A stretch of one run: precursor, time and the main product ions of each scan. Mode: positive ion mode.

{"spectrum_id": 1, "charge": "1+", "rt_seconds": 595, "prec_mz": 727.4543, "peak_list": [[695.4279, 100], [727.4507, 60], [677.4157, 28], [659.4066, 12], [513.3431, 4], [123.0805, 3], [149.0965, 3], [689.2590, 3], [95.0495, 3], [387.2658, 3], [641.3953, 3], [163.1112, 3], [107.0858, 3], [95.0858, 2], [557.2507, 2], [121.0650, 2], [299.9856, 2], [539.9366, 2]]}

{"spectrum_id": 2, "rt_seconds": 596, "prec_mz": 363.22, "peak_list": [[363.2162, 100], [331.1904, 24], [107.0855, 19], [95.0856, 18], [345.2069, 17], [271.1684, 17], [285.1845, 17], [133.1013, 17], [145.1014, 16], [313.1797, 16], [157.1013, 15], [183.1164, 15], [135.0808, 14], [93.0701, 14], [81.0702, 14], [271.1334, 13], [109.1014, 13], [159.1173, 13]]}

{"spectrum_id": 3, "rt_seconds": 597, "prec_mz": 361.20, "peak_list": [[361.1996, 100], [329.1745, 20], [135.0803, 17], [119.0857, 16], [283.1694, 15], [269.1539, 13], [343.1909, 13], [107.0857, 12], [145.1012, 12], [133.1013, 12], [301.1797, 12], [159.1167, 12], [121.1015, 12], [255.1385, 11], [311.1633, 11], [95.0857, 11], [173.0962, 11], [161.0963, 11]]}

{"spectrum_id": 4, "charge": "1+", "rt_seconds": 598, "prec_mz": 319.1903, "peak_list": [[319.1896, 100], [301.2156, 41], [171.1172, 29], [287.1640, 27], [259.1700, 27], [301.1797, 26], [157.1014, 26], [107.0856, 26], [121.1013, 26], [159.1168, 26], [133.1014, 25], [241.1582, 24], [245.1532, 24], [273.1850, 24], [145.1015, 23], [105.0700, 23], [95.0858, 23], [227.1437, 22]]}

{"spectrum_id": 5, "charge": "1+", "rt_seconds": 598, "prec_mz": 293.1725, "peak_list": [[293.1728, 100], [173.1329, 15], [119.0857, 15], [233.1531, 13], [109.1014, 13], [275.2021, 12], [261.1484, 11], [81.0700, 11], [219.1377, 11], [201.1277, 11], [173.0962, 10], [145.1014, 10], [121.1018, 10], [187.1478, 9], [159.1169, 9], [107.0859, 9], [147.1172, 9], [133.1018, 8]]}

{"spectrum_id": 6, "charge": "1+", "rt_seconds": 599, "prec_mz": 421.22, "peak_list": [[421.2209, 100], [105.0699, 16], [389.1960, 15], [95.0856, 15], [145.1012, 14], [121.1014, 13], [119.0858, 13], [107.0858, 13], [133.1013, 13], [171.1170, 13], [99.0441, 11], [385.1990, 11], [385.1612, 11], [93.0701, 10], [149.0966, 10], [109.1013, 10], [109.0652, 10], [269.1543, 10]]}

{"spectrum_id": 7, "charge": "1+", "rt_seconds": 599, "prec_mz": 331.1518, "peak_list": [[331.1516, 100], [313.1794, 26], [285.1841, 24], [133.1014, 19], [271.1696, 19], [257.1534, 18], [239.1429, 18], [299.1646, 16], [211.1480, 14], [197.1324, 14], [145.1010, 13], [119.0857, 13], [225.1640, 12], [157.1018, 12], [105.0701, 12], [253.1587, 12], [171.1172, 12], [107.0855, 11]]}

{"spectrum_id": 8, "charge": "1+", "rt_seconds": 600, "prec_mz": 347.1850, "peak_list": [[347.1835, 100], [315.1584, 16], [287.1640, 12], [121.1009, 12], [145.1014, 12], [119.0857, 11], [107.0857, 11], [93.0699, 11], [269.1537, 11], [213.1282, 10], [255.1389, 10], [227.1438, 10], [157.1010, 9], [95.0859, 9], [315.1948, 9], [163.1123, 9], [159.1168, 9], [135.0807, 9]]}

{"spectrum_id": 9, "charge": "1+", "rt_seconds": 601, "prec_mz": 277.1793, "peak_list": [[165.0549, 100], [147.0442, 77], [221.1175, 46], [203.1068, 22], [259.1694, 8], [277.1796, 8], [245.1545, 5], [217.1593, 4], [157.1014, 3], [203.1421, 3], [161.0965, 3], [199.1481, 3], [133.1014, 2], [119.0856, 2], [85.0651, 2], [217.1236, 2], [171.1163, 2], [107.0858, 2]]}

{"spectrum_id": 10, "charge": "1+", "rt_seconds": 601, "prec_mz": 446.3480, "peak_list": [[446.3486, 100], [236.1495, 38], [85.0286, 25], [428.3376, 15], [144.1021, 8], [81.0701, 5], [95.0856, 5], [93.0700, 4], [79.0545, 3], [119.0857, 3], [91.0543, 3], [107.0856, 2], [100.1121, 2], [105.0700, 2], [109.1013, 2], [121.1013, 2], [133.1012, 2], [285.2428, 2]]}

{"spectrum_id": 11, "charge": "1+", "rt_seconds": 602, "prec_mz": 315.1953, "peak_list": [[315.1954, 100], [297.1846, 19], [255.1375, 13], [107.0857, 13], [269.1902, 12], [95.0857, 12], [171.1165, 11], [241.1219, 11], [213.1281, 10], [109.0649, 10], [283.1331, 10], [149.0601, 10], [133.1011, 10], [119.0857, 10], [145.1013, 10], [157.1011, 10], [195.1177, 10], [255.1753, 10]]}

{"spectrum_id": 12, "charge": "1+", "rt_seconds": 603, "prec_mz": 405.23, "peak_list": [[405.2327, 100], [107.0859, 12], [133.1015, 11], [121.1014, 10], [119.0859, 10], [81.0701, 10], [95.0857, 10], [147.1168, 10], [373.2014, 9], [157.1012, 8], [91.0542, 8], [161.0961, 8], [109.1013, 8], [185.1322, 8], [369.2047, 7], [121.0648, 7], [131.0858, 7], [197.1322, 7]]}

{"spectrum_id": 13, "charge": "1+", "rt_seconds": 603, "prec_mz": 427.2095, "peak_list": [[427.2073, 100], [157.1009, 12], [121.1011, 12], [109.1011, 11], [119.0853, 11], [107.0853, 11], [173.0961, 10], [81.0699, 10], [105.0698, 9], [145.1011, 9], [161.0959, 9], [95.0854, 9], [123.0802, 8], [211.1109, 8], [109.0645, 8], [135.1165, 7], [159.1164, 7], [173.1328, 7]]}

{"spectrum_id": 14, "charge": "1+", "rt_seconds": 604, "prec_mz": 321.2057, "peak_list": [[321.2057, 100], [219.1383, 65], [191.1433, 29], [193.1589, 22], [289.1799, 19], [119.0857, 17], [165.0914, 17], [175.1485, 16], [173.1331, 15], [97.0287, 14], [159.1171, 12], [155.1069, 11], [173.0966, 11], [187.1120, 11], [201.1277, 11], [229.1221, 11], [145.1014, 11], [163.1121, 10]]}

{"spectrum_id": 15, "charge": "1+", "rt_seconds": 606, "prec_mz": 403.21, "peak_list": [[403.2091, 100], [147.0808, 14], [107.0856, 13], [133.1015, 13], [105.0702, 13], [109.1015, 12], [119.0855, 12], [371.1842, 11], [159.1171, 10], [121.0652, 10], [95.0858, 10], [93.0701, 10], [367.1903, 10], [121.1013, 9], [145.1011, 9], [135.0804, 8], [169.0868, 8], [173.0963, 8]]}

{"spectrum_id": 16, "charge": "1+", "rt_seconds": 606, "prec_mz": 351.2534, "peak_list": [[173.1326, 100], [119.0857, 76], [133.1019, 64], [171.1164, 64], [185.1326, 61], [145.1014, 59], [121.1012, 59], [95.0857, 57], [107.0855, 57], [109.1015, 52], [81.0702, 51], [157.1021, 50], [105.0700, 49], [159.1177, 48], [301.1798, 46], [93.0701, 42], [135.0809, 42], [109.0650, 40]]}

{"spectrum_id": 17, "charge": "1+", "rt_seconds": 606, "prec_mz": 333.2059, "peak_list": [[333.2085, 100], [315.1957, 26], [301.1431, 24], [301.1795, 22], [277.1631, 22], [171.1173, 19], [273.1849, 18], [119.0858, 18], [157.1014, 17], [213.1283, 17], [95.0494, 17], [133.1013, 16], [287.2005, 16], [145.1015, 15], [273.1472, 15], [283.1693, 15], [255.1737, 15], [109.1016, 15]]}

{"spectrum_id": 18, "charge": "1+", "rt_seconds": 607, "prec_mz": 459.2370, "peak_list": [[459.2427, 100], [133.1014, 13], [107.0855, 13], [95.0858, 12], [159.1170, 12], [109.1011, 12], [121.1011, 11], [81.0703, 10], [119.0858, 10], [105.0698, 10], [199.1119, 10], [173.0958, 10], [135.1166, 9], [145.1012, 9], [187.1126, 9], [93.0700, 9], [109.0647, 9], [171.1169, 9]]}

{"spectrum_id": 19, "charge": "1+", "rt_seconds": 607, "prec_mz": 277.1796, "peak_list": [[245.1539, 100], [203.1071, 93], [199.1483, 58], [217.1589, 54], [165.0549, 50], [161.0964, 43], [147.0443, 38], [157.1015, 35], [259.1690, 33], [143.0855, 31], [245.1176, 30], [119.0857, 28], [217.1230, 26], [189.0908, 25], [185.1330, 24], [221.1167, 24], [133.1013, 23], [159.1176, 22]]}

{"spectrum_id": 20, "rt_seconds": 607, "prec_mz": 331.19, "peak_list": [[331.1889, 100], [95.0856, 38], [285.1844, 37], [271.1691, 29], [313.2756, 27], [109.1013, 26], [299.1637, 22], [81.0701, 22], [257.1545, 21], [225.1642, 21], [211.1483, 19], [313.1795, 18], [159.1176, 16], [107.0856, 16], [85.1015, 15], [171.1168, 15], [105.0700, 14], [119.0858, 14]]}

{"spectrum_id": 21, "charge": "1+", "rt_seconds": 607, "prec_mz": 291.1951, "peak_list": [[249.1851, 100], [291.1949, 68], [231.1378, 10], [273.1851, 8], [119.0858, 5], [133.1012, 5], [259.1703, 5], [173.1329, 5], [171.1169, 5], [157.1022, 5], [121.1018, 4], [217.1231, 4], [233.1539, 4], [147.1171, 4], [95.0857, 4], [185.1328, 4], [159.1172, 3], [259.1326, 3]]}

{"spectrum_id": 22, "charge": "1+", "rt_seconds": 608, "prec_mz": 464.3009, "peak_list": [[446.2911, 100], [135.1169, 58], [109.1013, 56], [151.1125, 53], [428.2831, 49], [107.0857, 43], [121.1016, 41], [185.1328, 39], [159.1169, 39], [464.2969, 38], [133.1013, 34], [95.0856, 32], [135.0807, 29], [171.1174, 29], [147.1174, 28], [119.0854, 26], [81.0701, 26], [109.0649, 24]]}

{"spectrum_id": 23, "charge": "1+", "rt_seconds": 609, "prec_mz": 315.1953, "peak_list": [[315.1953, 100], [187.1120, 88], [229.1953, 60], [297.1844, 45], [269.1893, 15], [173.1331, 11], [199.1114, 10], [107.0856, 8], [255.1750, 8], [145.1015, 8], [95.0856, 8], [213.1280, 8], [119.0859, 8], [227.1437, 8], [255.1384, 7], [159.1170, 7], [283.1691, 7], [173.0964, 7]]}

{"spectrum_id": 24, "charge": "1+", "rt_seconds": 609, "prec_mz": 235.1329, "peak_list": [[217.1227, 100], [235.1330, 34], [175.0756, 14], [175.1119, 7], [119.0856, 6], [179.0705, 6], [147.0805, 5], [147.1169, 4], [133.0649, 4], [189.1274, 4], [105.0700, 4], [175.1482, 4], [188.0833, 4], [95.0857, 4], [133.1014, 4], [161.0963, 3], [161.1326, 3], [189.1641, 3]]}

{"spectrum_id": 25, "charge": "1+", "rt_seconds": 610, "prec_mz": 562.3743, "peak_list": [[104.1071, 100], [562.3746, 75], [132.1021, 19], [86.0966, 4]]}

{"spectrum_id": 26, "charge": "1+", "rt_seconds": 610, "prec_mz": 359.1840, "peak_list": [[359.1829, 100], [327.1928, 15], [257.1527, 14], [171.1169, 14], [299.1639, 13], [327.1594, 12], [267.1390, 12], [267.1743, 12], [281.1540, 12], [119.0858, 11], [95.0856, 11], [225.1279, 11], [341.2112, 10], [121.1014, 10], [105.0700, 10], [157.1015, 9], [149.0966, 9], [93.0702, 9]]}

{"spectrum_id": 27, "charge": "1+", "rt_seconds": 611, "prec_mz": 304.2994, "peak_list": [[304.2997, 100], [91.0544, 39], [212.2376, 24], [80.0498, 1]]}

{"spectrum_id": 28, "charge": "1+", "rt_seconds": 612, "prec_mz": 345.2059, "peak_list": [[345.2051, 100], [313.1794, 31], [285.1853, 24], [271.1694, 20], [327.1964, 17], [267.1748, 17], [107.0858, 16], [171.1164, 13], [295.1678, 13], [207.1018, 13], [95.0856, 12], [119.0857, 12], [133.1015, 12], [147.0807, 12], [225.1640, 12], [81.0702, 11], [253.1590, 11], [121.1013, 11]]}

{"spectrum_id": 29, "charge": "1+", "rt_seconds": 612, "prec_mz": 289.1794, "peak_list": [[289.1792, 100], [257.1530, 12], [229.1588, 10], [229.1234, 9], [121.1017, 9], [271.1699, 8], [109.0650, 8], [173.1325, 8], [173.0956, 8], [145.1015, 8], [95.0857, 7], [159.1170, 7], [215.1073, 7], [187.1486, 7], [119.0857, 6], [81.0702, 6], [187.1118, 6], [197.1323, 6]]}

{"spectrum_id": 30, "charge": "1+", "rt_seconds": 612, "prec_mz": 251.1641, "peak_list": [[173.1328, 100], [251.1635, 51], [167.0855, 44], [149.1328, 41], [191.1429, 37], [219.1379, 35], [177.1272, 34], [223.0751, 29], [159.1171, 27], [195.0806, 26], [93.0700, 25], [107.0858, 23], [95.0856, 22], [131.0856, 20], [109.1013, 19], [145.1014, 19], [121.1012, 17], [191.1068, 15]]}

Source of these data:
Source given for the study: environmental samples
Instrument: Q Exactive
Preparation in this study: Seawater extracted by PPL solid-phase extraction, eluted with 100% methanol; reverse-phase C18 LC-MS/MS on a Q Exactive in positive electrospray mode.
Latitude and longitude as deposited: 34.85 N, 121.49 W
Extract: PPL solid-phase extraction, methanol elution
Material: seawater dissolved organic matter
Method: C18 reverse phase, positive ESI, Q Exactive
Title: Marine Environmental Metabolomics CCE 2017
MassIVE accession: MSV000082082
